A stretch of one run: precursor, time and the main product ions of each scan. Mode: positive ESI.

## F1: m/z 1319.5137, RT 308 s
strong (>30%): 671.2523 672.2557
medium (5-30%): 497.1634 511.1788 673.2598
weak (<5%): 337.0901 498.1670 512.1840

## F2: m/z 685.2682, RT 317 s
strong (>30%): 337.0902 511.1794 685.2687
medium (5-30%): 129.0909 153.0548 197.0789 338.0933 512.1823 513.1846
weak (<5%): 111.0441

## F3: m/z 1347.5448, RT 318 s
strong (>30%): 511.1793 685.2687 686.2719
medium (5-30%): 512.1823 687.2738

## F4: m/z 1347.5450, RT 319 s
strong (>30%): 511.1792 685.2681 686.2722
medium (5-30%): 337.0900 512.1820 687.2734

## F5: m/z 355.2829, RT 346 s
strong (>30%): 355.2825
medium (5-30%): 81.0702 107.0859 109.1004 121.0997 135.1158 137.0967 149.1326 209.0810 245.2317

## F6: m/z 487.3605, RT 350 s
strong (>30%): 487.3607
weak (<5%): 123.1189 137.0574 167.0706 193.0867 197.0790 209.0788 221.1232 271.1166 283.1109

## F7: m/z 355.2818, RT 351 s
strong (>30%): 355.2841
medium (5-30%): 109.1011 123.0411 159.1145 165.0895 181.0857 353.1598
weak (<5%): 123.0793 149.0992 223.0952

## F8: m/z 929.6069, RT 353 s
strong (>30%): 474.2833 476.2993
medium (5-30%): 475.2852 477.3017

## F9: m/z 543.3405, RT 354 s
strong (>30%): 407.2405
medium (5-30%): 123.0429 181.0819 195.0986 232.1327 408.2438 543.3383
weak (<5%): 123.0790 237.1073

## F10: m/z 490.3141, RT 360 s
strong (>30%): 490.3145
medium (5-30%): 434.2501 488.2985
weak (<5%): 169.1008 209.0761 431.3488 432.2329 435.2509 487.3641 488.3688

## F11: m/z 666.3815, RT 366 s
strong (>30%): 407.2406
medium (5-30%): 123.0414 137.0582 181.0839 255.1221 295.1521 309.1671 408.2470 423.2336 632.3787

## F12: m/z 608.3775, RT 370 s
strong (>30%): 608.3777
medium (5-30%): 123.0414 407.2391 436.2662 552.3121
weak (<5%): 137.0577 181.0853 209.0774 211.0932 553.3137

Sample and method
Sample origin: Coniochaeta discospora
Instrument: impact HD
Study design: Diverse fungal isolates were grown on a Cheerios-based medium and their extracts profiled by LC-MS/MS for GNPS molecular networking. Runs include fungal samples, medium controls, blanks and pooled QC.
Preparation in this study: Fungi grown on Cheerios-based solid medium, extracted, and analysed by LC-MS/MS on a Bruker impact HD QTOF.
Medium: Cheerios-based medium
Material: fungal culture extract
Data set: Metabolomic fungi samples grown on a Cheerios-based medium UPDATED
